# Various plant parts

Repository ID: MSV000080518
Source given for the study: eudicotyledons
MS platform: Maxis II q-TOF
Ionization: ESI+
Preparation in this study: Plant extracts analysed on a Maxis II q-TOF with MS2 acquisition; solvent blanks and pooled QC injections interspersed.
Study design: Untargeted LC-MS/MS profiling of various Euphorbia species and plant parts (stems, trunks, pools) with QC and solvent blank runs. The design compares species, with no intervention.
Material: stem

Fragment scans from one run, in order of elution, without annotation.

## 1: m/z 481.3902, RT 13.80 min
strong (>30%): 240.123 222.112
medium (5-30%): 465.376 464.372 352.247 334.236 241.126 223.115 194.117 113.132
weak (<5%): 353.250 335.240 212.127 176.107

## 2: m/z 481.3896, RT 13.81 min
strong (>30%): 240.123 222.113
medium (5-30%): 465.377 464.373 352.248 334.237 241.126 223.115 194.117 113.132
weak (<5%): 353.250 335.241 212.128 176.107

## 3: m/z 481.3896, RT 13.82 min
strong (>30%): 240.122 222.112
medium (5-30%): 465.376 464.373 352.248 334.237 241.126 223.115 194.117
weak (<5%): 353.250 335.240 212.127 176.107 113.132

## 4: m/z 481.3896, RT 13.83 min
strong (>30%): 240.123 222.112
medium (5-30%): 465.375 464.371 352.247 334.236 241.125 223.115 194.117
weak (<5%): 353.251 335.240 212.129 176.107 113.132

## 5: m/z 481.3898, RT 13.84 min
strong (>30%): 240.123 222.113
medium (5-30%): 465.376 464.372 352.247 334.237 241.126 223.115 194.116
weak (<5%): 353.250 335.239 212.127 176.107 113.133

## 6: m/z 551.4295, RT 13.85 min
strong (>30%): 337.250 252.122 234.111 225.122 88.076
medium (5-30%): 467.383 439.318 421.303 364.248 355.255 313.177 266.145 266.140 191.106

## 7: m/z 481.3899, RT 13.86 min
strong (>30%): 240.122 222.112
medium (5-30%): 465.375 464.372 352.247 334.236 241.125 223.115 194.117
weak (<5%): 353.250 335.238 212.128 176.107 113.132

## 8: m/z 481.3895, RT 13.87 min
strong (>30%): 240.123 222.112
medium (5-30%): 465.373 464.374 352.245 334.236 241.124 223.115 194.117
weak (<5%): 353.250 335.242 212.129 176.105 113.133

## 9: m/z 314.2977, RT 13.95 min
strong (>30%): 297.277 265.251 247.241 149.131
medium (5-30%): 266.254 248.243 191.179 167.146 137.133 135.117 127.041 111.116 93.068 80.950

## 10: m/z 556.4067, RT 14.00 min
strong (>30%): 367.247 255.122 237.111
medium (5-30%): 479.374 368.248 256.124 238.114
weak (<5%): 539.397 313.173 297.136 219.100 209.115 113.135 88.078

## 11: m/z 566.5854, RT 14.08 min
strong (>30%): 508.546 266.141
medium (5-30%): 553.425 549.474 509.558 509.551 402.233 337.181 313.182 309.314 267.143 248.125 234.107 197.234

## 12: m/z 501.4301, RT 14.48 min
strong (>30%): 483.398 442.304 442.294 441.293
medium (5-30%): 501.428 499.374 484.398 425.382 423.338 311.212 262.278 221.157 199.145 181.090

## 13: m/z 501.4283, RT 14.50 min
strong (>30%): 441.296
medium (5-30%): 484.406 442.301 411.313 309.225 301.206 189.162 181.159 161.132 137.139 109.065 102.095 97.064 95.085

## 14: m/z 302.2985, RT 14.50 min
strong (>30%): 285.278 257.247
medium (5-30%): 286.282 275.258 258.247 89.061
weak (<5%): 276.257 237.229 187.175 173.155 135.117 117.092 103.081 97.103

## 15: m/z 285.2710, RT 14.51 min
strong (>30%): 257.247
medium (5-30%): 275.257 258.247 103.074
weak (<5%): 229.043 150.149 145.118 139.118 135.114 131.105 129.088 125.094 89.059 85.101

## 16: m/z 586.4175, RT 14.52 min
strong (>30%): 383.206 309.132 285.131 253.070 213.074
medium (5-30%): 439.269 397.257 269.137 254.072 229.068 211.058 209.080 207.064 181.048

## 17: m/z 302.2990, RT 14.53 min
strong (>30%): 285.279 275.254 257.245
medium (5-30%): 286.279 276.257 258.247 83.089
weak (<5%): 287.277 243.209 240.230 153.127 149.130 133.098 85.102

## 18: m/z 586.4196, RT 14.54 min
strong (>30%): 383.205 309.132 285.132 253.069 213.075
medium (5-30%): 439.267 397.258 310.139 254.074 229.069 211.060 209.080 193.048 181.048

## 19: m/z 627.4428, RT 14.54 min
strong (>30%): 369.186 295.117
medium (5-30%): 625.328 603.339 480.310 479.303 368.166 314.131 295.156 293.093 191.176 191.071 168.034 151.014

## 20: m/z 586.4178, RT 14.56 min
strong (>30%): 309.132 285.132 253.071 213.074
medium (5-30%): 455.333 439.265 399.270 383.204 269.138 267.121 211.059 209.081 193.048 181.048

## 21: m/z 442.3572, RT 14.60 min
strong (>30%): 165.091
medium (5-30%): 425.340 205.121 166.094
weak (<5%): 426.346 301.215 233.154 205.194 191.178 179.107 149.131 137.132 95.086 81.074

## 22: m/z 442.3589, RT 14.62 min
strong (>30%): 165.091
medium (5-30%): 425.341 205.122 166.094
weak (<5%): 426.344 233.153 206.123 205.195 191.180 179.107 149.133 137.132 109.102 81.071

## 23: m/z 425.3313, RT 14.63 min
strong (>30%): 165.091
medium (5-30%): 247.241 205.123 191.179 166.095 163.147
weak (<5%): 205.197 179.105 149.130 142.123 135.114 123.115 109.100 95.085

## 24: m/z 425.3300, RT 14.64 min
strong (>30%): 165.090
medium (5-30%): 205.123 166.093 163.147 149.132
weak (<5%): 247.244 233.150 191.179 179.105 164.082 142.126 123.117 121.102 109.100

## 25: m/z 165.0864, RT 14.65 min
strong (>30%): 165.089
medium (5-30%): 124.090
weak (<5%): 149.089 145.060 137.093 128.909 127.103 125.070 122.070 121.053 119.834 105.036 81.070 71.096

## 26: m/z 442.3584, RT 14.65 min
strong (>30%): 165.091
medium (5-30%): 425.339 205.121 166.094
weak (<5%): 426.349 301.217 233.152 206.126 205.196 191.178 179.105 163.148 149.132 137.132

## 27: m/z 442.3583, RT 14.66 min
strong (>30%): 165.090
medium (5-30%): 425.338 205.122 166.094 137.133
weak (<5%): 426.340 233.153 206.123 205.192 191.177 179.104 163.150 149.134 109.099

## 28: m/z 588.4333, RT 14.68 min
strong (>30%): 213.074 211.058
medium (5-30%): 399.271 287.146 269.137 267.121 253.068 214.079 195.065 193.048
weak (<5%): 400.274 285.129 270.137 212.062

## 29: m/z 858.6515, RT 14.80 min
strong (>30%): 679.607 678.603
medium (5-30%): 841.660 840.658 680.605 661.595 660.596
weak (<5%): 822.638 696.611 278.246 261.221

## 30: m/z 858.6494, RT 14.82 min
strong (>30%): 679.605 678.603
medium (5-30%): 840.655 680.611 661.594 660.590
weak (<5%): 841.669 678.710 662.596 261.223 243.216
